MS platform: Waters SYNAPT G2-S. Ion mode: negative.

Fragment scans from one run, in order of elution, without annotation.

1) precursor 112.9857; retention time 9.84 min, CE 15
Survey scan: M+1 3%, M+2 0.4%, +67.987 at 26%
68.0927 371
72.9138 150
99.9253 999
108.1435 180

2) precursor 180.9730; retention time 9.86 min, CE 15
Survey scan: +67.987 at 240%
140.9382 999
150.0186 624

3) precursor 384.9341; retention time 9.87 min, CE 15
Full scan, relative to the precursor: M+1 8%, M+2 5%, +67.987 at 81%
112.9858 675
113.9881 972
114.0558 459
116.9285 594
138.9102 783
162.9104 783
196.8712 999
199.8455 540
211.9951 513
232.0507 486
244.0651 432
299.1650 513
316.8103 756
339.1918 486

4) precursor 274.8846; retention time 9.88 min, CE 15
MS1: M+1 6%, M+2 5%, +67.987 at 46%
116.9291 571
118.0191 999
138.9087 428
178.0684 642
191.9689 333
206.8976 880
206.9800 642
214.9092 404

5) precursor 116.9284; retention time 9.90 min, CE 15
50.0177 120
60.8885 157
60.9704 166
61.0322 420
67.9567 100
71.0881 100
78.9414 113
89.9952 185
93.0592 186
99.9256 999
100.9237 120
103.9321 180
108.1357 113
116.9299 773

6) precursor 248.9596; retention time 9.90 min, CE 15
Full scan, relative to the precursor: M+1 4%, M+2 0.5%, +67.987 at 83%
69.0572 999
103.8782 512
116.9279 709
127.9584 548
167.9773 644
203.9638 516
232.8320 516
235.1142 967

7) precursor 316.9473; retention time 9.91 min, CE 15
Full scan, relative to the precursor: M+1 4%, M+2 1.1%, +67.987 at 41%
77.0347 733
94.9190 466
99.9242 799
158.0355 999
277.2163 833

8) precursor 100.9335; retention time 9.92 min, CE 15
76.0199 999

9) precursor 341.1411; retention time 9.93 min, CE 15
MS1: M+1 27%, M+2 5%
102.9319 257
102.9489 456
116.9271 666
117.9318 257
121.0304 316
128.0006 374
184.0126 551
185.0163 327
206.8992 999
206.9041 253
240.0652 234
297.2452 386
298.2494 234
315.9089 573

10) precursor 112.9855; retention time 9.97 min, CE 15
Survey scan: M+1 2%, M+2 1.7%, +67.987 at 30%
82.0036 558
83.0965 500
99.9257 999
101.8658 529

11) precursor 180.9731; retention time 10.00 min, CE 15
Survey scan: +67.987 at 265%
99.9235 754
153.0071 999

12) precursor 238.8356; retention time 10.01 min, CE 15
99.9255 666
107.0497 380
115.9189 738
116.9193 400
116.9242 599
207.0404 999
220.8581 690
238.8324 357

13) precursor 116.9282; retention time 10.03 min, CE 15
78.9855 125
80.0913 275
80.9298 216
94.8603 275
99.9252 999
116.9258 184
116.9306 449

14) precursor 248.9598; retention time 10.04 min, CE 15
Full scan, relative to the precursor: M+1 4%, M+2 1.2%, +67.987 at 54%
99.9257 655
109.9344 999
116.9268 792
123.0397 716
125.8417 482
180.0233 551
220.0044 517

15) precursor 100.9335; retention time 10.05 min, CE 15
95.4771 857
100.9343 999

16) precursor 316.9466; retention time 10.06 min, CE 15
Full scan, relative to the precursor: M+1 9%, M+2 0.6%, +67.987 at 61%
112.9865 599
116.9289 999
116.9785 300
127.0399 166
140.9411 178
200.8509 222
204.9716 189
212.9917 166
250.1159 166
250.8487 400
273.7905 322

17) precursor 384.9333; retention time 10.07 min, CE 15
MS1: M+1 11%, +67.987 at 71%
114.9328 999
116.9315 696
150.0669 545
155.9518 696
184.0538 908
199.8429 605
233.0735 605
239.1424 696
258.9758 515
298.1516 848
298.8724 818
300.8073 545
322.1876 939
340.1607 575

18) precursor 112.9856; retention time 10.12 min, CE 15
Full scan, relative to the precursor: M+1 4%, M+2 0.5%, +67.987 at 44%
88.6973 999

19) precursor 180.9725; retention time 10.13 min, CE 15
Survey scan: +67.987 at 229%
50.0107 629
119.0496 999

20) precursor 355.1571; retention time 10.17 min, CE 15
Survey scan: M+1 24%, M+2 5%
84.9393 110
99.9262 174
100.9275 38
100.9337 57
101.9341 60
116.9281 999
117.9286 132
253.3023 62
293.1555 61
294.1577 50
311.1671 294
312.1703 117
333.3926 39
355.1566 946

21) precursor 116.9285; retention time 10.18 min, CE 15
81.9252 180
99.9264 999
100.9268 150
116.9286 579

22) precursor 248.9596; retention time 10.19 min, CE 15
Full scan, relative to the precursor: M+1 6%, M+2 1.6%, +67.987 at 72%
52.7338 326
112.9866 999
116.9314 591
151.2236 632
190.0898 428

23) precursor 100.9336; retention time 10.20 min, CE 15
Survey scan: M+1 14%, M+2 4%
83.9310 409
100.9333 999

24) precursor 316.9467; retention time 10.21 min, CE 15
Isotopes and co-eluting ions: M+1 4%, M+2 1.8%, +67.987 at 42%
120.0463 640
153.0180 512
200.9881 819
217.8439 538
229.0386 563
251.0470 384
251.0996 999
259.2108 384

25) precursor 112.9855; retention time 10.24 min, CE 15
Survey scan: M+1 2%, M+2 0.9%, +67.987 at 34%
97.9318 305
99.9264 999

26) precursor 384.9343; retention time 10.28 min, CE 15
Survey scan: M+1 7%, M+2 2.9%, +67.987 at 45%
99.9253 159
112.9857 999
113.8757 202
113.9870 181
132.0585 266
138.9114 181
180.9734 276
206.8507 181
299.1603 159
299.9863 223
329.2123 191

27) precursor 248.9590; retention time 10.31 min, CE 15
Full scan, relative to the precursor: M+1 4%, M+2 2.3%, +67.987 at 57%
72.9682 894
90.9646 350
99.1327 999
142.0346 362
149.0710 964
155.0801 438
172.0905 298
177.0403 491
180.0434 526
203.0045 386
205.1015 350
212.2017 754
220.0985 719
241.1943 368

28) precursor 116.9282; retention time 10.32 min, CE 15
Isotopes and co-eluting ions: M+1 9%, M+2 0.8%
76.0628 461
99.9261 999
100.1103 500
111.9747 365

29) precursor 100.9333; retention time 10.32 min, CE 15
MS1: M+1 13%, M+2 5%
54.1754 999
56.0985 681
100.9334 726

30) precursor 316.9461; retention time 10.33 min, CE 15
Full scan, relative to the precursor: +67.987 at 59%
99.9203 639
112.9865 999
116.9299 533
167.0324 213
175.0322 320
182.0061 320
190.0999 200
245.8343 200

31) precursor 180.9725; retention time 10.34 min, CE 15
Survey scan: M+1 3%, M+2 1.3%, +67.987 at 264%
121.0311 999
165.9016 605
178.7057 368

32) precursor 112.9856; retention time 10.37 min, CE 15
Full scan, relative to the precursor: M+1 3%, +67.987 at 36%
97.9288 415
99.9240 999
99.9278 982

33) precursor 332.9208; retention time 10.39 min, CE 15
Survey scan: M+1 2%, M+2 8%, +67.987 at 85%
96.9581 58
112.9848 174
115.9186 116
178.0968 74
196.9372 74
208.0487 70
265.1468 999
266.1501 294
316.2462 151

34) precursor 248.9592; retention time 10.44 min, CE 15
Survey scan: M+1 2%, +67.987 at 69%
53.0661 999
58.9787 246
74.9554 325
96.9584 540
104.9913 246
114.9703 508
117.0391 279
125.0997 377
139.8983 360
140.8567 557
147.8535 344
169.8071 328
212.2521 246
234.9421 426

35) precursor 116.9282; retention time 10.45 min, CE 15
58.0775 294
83.9338 270
99.9257 694
116.9294 999

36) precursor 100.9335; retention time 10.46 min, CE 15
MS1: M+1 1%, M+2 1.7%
99.9253 833
100.9345 999

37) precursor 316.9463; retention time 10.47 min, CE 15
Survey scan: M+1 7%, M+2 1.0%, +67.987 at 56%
96.9616 313
96.9678 294
98.9517 490
100.9256 431
112.9833 999
114.8520 274
114.9914 744
148.9669 448
159.8933 509
173.0565 353
181.0446 940

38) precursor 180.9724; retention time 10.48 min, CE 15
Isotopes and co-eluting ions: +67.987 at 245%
140.9378 999

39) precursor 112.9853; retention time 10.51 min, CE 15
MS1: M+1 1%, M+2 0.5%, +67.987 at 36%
50.9740 999
99.9255 465
101.3904 441

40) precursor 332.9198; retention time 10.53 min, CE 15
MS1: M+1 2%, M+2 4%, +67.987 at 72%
96.9598 151
116.9259 192
196.0634 161
196.9759 353
204.8630 394
222.8730 272
248.8213 232
265.1476 999
266.9640 242
289.2187 232

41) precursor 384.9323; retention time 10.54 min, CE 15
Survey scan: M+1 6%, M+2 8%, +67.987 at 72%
84.9376 312
112.9876 225
138.9119 237
167.0329 325
178.9043 999
180.9744 187
254.8142 462
267.0498 350
358.1240 237

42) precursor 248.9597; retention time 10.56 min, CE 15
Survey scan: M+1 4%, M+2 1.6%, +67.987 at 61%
77.9908 542
89.8830 610
103.0090 660
116.9269 626
121.0279 694
133.0738 474
140.9969 677
156.9455 660
163.1482 474
181.8987 491
189.8303 982
226.1527 440
228.0065 525
230.9798 999

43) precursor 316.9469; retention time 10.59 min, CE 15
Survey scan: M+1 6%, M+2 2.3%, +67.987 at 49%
112.9853 999
115.9185 293
139.0023 706
145.9275 448
174.0236 982
182.0078 258
197.0742 500
197.0834 310
206.8932 310
275.0647 258

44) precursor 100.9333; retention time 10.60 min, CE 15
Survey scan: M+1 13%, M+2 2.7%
100.9309 999

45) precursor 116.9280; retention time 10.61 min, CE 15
99.9243 999
116.9281 187

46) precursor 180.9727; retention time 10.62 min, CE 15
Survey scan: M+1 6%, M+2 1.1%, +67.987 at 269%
99.9246 857
140.9399 999

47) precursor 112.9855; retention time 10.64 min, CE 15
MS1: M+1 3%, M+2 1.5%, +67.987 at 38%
53.2113 452
66.2668 999
68.0291 433
69.6967 452
71.5798 488
71.7286 283
82.6099 754
85.4925 923
99.9240 622
100.8347 414

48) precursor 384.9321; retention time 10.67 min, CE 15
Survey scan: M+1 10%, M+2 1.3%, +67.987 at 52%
100.9313 848
112.9866 878
115.9339 454
116.9280 999
198.0651 666
204.9041 666
207.0383 515
228.0656 939
228.1316 787
257.9930 878
284.0283 636
322.8479 454

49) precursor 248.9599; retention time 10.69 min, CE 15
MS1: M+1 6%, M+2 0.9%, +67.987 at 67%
67.9938 354
76.8863 338
79.8833 854
103.0991 322
106.0708 612
107.8946 758
112.9865 999
162.9875 806
171.9504 322
173.1394 322
183.1533 532
207.7667 854
244.2562 919
245.2563 370

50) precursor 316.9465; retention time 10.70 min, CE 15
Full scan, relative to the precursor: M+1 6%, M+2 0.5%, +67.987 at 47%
99.9257 553
112.9865 999
190.9890 446
199.8520 574
208.0993 468
245.0608 574
266.9772 319

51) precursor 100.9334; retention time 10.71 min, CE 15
83.9329 967
100.9334 999

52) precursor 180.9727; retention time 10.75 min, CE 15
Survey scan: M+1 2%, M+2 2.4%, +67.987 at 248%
93.9193 319
145.3259 447
172.6181 999

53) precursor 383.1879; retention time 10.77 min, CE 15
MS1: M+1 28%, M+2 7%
84.9390 47
99.9261 122
100.9335 89
101.9324 33
116.9284 703
117.9291 139
205.0983 43
297.2463 29
321.1848 30
322.1938 44
339.1979 288
340.1995 83
365.1688 29
383.1870 999

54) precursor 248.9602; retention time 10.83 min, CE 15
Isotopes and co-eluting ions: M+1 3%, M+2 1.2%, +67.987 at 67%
112.9855 999
120.0390 502
128.8678 565
130.9266 502
130.9796 460
131.1423 670
144.8495 460
147.9933 586
148.9324 479
156.0946 523
191.1470 440
205.9657 440
217.1828 795
228.1958 523

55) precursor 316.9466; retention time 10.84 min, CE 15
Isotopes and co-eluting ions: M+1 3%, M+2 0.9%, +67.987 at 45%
112.9866 999
116.9266 325
138.9124 481
175.0716 740
206.9011 481
275.9646 278

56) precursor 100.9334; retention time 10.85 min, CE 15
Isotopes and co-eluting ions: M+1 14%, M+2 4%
70.8806 498
100.9335 999

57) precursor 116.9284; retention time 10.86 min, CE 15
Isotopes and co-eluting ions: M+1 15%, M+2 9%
116.9307 999

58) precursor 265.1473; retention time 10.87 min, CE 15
96.9605 452
99.9246 761
135.0083 713
157.9327 571
161.9408 999
164.0322 999
199.8493 500
208.0726 952
212.9748 999
221.0402 618
237.0536 357
265.1488 872

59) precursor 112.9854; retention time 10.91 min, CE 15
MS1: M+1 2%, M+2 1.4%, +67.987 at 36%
50.3957 500
55.3663 719
59.8611 549
62.4041 490
63.6678 899
64.9560 974
82.6350 549
94.4864 524
97.3645 475
99.9253 999
104.4515 649
108.8425 749

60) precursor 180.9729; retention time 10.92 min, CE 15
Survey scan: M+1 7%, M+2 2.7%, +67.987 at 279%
62.9319 999
85.8829 511
124.9530 575

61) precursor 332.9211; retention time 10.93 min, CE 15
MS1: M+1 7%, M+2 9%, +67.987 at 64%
51.0637 225
53.8922 262
56.9478 187
84.9394 400
112.9855 762
180.0665 637
198.8676 209
208.0602 387
220.1075 387
223.9956 999
265.0495 475
265.1467 300

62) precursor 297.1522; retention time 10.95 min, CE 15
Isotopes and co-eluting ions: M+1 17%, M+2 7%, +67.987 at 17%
119.0497 75
130.9396 54
168.8645 43
170.0713 136
183.0100 795
184.0209 43
185.0097 55
186.0184 49
227.0549 55
237.0734 40
240.7888 52
249.7795 61
297.1498 999

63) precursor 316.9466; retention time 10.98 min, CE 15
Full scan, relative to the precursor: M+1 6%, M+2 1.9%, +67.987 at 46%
68.9439 451
112.9854 451
172.8635 999
206.8956 677
221.0386 741

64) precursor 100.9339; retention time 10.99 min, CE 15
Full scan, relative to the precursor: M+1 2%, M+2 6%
83.9288 999
83.9327 345

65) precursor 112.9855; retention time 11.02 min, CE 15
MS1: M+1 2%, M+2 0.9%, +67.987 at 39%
56.4878 828
58.1979 742
60.4230 428
62.6257 571
66.3342 568
70.2507 742
77.5970 571
78.3032 542
89.8770 542
93.1814 599
93.9075 428
99.2203 542
99.9240 999

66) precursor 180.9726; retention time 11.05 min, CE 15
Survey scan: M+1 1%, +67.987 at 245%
139.0144 999

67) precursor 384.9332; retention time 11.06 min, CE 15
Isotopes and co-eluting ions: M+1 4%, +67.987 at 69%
100.9358 422
112.9850 999
196.8659 422
201.0185 310
212.9509 394
237.0785 380
256.0794 267
317.8097 450

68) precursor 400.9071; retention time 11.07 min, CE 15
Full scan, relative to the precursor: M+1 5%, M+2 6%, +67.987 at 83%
101.9417 123
112.9858 999
135.0094 97
137.0257 97
196.8714 104
206.8511 136
212.0843 189
265.1494 97
277.0279 175
317.1813 227
360.1092 150

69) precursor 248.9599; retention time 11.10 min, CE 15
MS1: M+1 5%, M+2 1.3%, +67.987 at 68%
52.8942 324
54.9547 999
96.0357 310
112.9858 267
119.0139 310
124.9050 281
140.8664 380
150.0043 295
152.0192 253
186.2269 535
193.8904 408
202.8243 619
237.8009 267
247.0130 506

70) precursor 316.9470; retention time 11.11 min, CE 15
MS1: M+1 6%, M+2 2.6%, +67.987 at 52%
117.0553 357
193.0387 856
195.0601 500
232.9530 999
251.1257 404

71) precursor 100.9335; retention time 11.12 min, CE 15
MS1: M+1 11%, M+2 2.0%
99.9234 659
100.9333 999

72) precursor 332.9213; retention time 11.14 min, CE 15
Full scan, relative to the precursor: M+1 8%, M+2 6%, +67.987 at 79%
62.0220 500
112.9869 999
216.0254 736
226.9624 762
272.7668 447

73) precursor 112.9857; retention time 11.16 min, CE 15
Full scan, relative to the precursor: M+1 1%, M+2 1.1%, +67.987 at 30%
56.4822 612
70.0509 551
71.1854 632
74.2732 999
80.9281 551
87.4059 387
89.3359 326
112.9836 306

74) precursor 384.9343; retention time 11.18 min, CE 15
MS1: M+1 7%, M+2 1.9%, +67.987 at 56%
92.9171 939
112.9844 757
207.1043 545
225.9132 757
285.2082 726
298.8392 999
344.0454 515

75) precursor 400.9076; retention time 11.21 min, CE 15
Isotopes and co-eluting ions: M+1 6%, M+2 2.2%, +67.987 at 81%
112.9850 999
112.9885 481
114.9885 494
118.9220 417
176.9655 417
196.8719 433
197.0008 648
206.9013 386
232.0095 309
234.0453 587
247.8314 541
249.0471 433
264.8577 293
332.1517 602

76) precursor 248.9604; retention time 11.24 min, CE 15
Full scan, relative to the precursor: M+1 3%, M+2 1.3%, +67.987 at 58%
59.0911 176
59.8897 209
60.0725 252
65.0743 176
89.9973 999
124.1501 296
130.9749 163
148.8685 263
158.0741 187
205.2180 417
207.1456 252
223.8282 187
241.7908 176

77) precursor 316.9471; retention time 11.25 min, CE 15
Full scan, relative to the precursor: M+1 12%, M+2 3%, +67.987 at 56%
112.9863 999
174.0360 304
207.0382 550

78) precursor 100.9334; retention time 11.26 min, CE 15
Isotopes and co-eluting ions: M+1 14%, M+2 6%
84.7824 636
100.9336 999

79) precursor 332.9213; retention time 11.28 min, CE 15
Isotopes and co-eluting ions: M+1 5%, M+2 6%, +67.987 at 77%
112.9586 705
112.9866 646
172.0890 735
179.0758 999
209.0800 673
214.0488 500
242.8968 646
265.0890 823
292.0793 676

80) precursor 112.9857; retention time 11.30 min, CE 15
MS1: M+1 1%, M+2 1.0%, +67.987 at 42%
58.0079 311
63.9293 606
78.9577 999
85.1213 410
105.8752 737

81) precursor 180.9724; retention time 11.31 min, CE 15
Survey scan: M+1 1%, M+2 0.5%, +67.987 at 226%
90.3128 914
138.0919 999

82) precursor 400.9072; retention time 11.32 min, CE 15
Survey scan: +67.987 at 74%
112.9847 385
134.9830 414
138.9101 357
144.1109 271
180.9722 228
183.0160 285
216.1258 271
258.1900 371
263.0942 228
265.1436 371
309.2206 999

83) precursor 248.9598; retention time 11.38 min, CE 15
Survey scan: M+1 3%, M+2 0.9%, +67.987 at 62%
72.9785 599
76.9024 733
88.9468 666
145.0777 666
148.0074 500
154.9685 633
165.0568 533
181.0499 999
182.2021 633
184.9476 966
199.0414 599
208.2045 899
218.9810 866
234.8684 899

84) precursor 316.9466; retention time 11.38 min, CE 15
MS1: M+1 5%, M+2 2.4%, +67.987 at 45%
112.9858 999
129.9364 158
134.8914 167
161.8761 178
165.0387 237
173.1054 226
207.0564 168
219.0554 158
302.0258 168

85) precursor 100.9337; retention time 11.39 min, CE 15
60.0740 999
100.9326 531

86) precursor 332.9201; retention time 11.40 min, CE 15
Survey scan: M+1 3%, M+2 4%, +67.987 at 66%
112.9854 869
177.0336 956
191.9501 652
239.0899 782
289.0492 999

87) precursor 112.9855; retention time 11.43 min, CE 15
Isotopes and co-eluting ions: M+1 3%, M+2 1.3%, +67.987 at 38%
51.1128 524
56.5059 999
64.8449 375
71.4861 550
78.2791 724
84.7157 400
86.7925 375
87.9690 650
94.5220 550
96.5549 375

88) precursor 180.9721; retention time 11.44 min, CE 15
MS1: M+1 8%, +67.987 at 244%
99.9243 999

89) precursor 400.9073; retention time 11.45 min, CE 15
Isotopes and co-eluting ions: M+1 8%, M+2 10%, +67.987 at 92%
99.9268 109
108.9907 247
112.9864 999
181.0009 225
248.0203 171
268.9094 186
309.1826 248
325.1808 264
333.1671 287
357.3142 217

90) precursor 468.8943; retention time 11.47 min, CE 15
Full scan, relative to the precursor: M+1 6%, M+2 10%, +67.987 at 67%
96.9235 138
112.9837 999
171.8737 130
180.9690 130
181.0002 437
234.9824 340
248.9630 146
268.9496 316
299.0541 186
305.1378 243
325.0081 210
422.1869 210
425.2001 121
430.2040 154

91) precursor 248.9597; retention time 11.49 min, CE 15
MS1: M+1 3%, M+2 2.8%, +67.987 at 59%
55.8913 554
58.8884 300
74.0868 579
88.9993 360
99.9277 799
119.0472 440
124.0004 340
151.0527 539
167.2054 999
177.1382 440
180.0481 519
223.0245 380
234.1126 619
235.0159 519
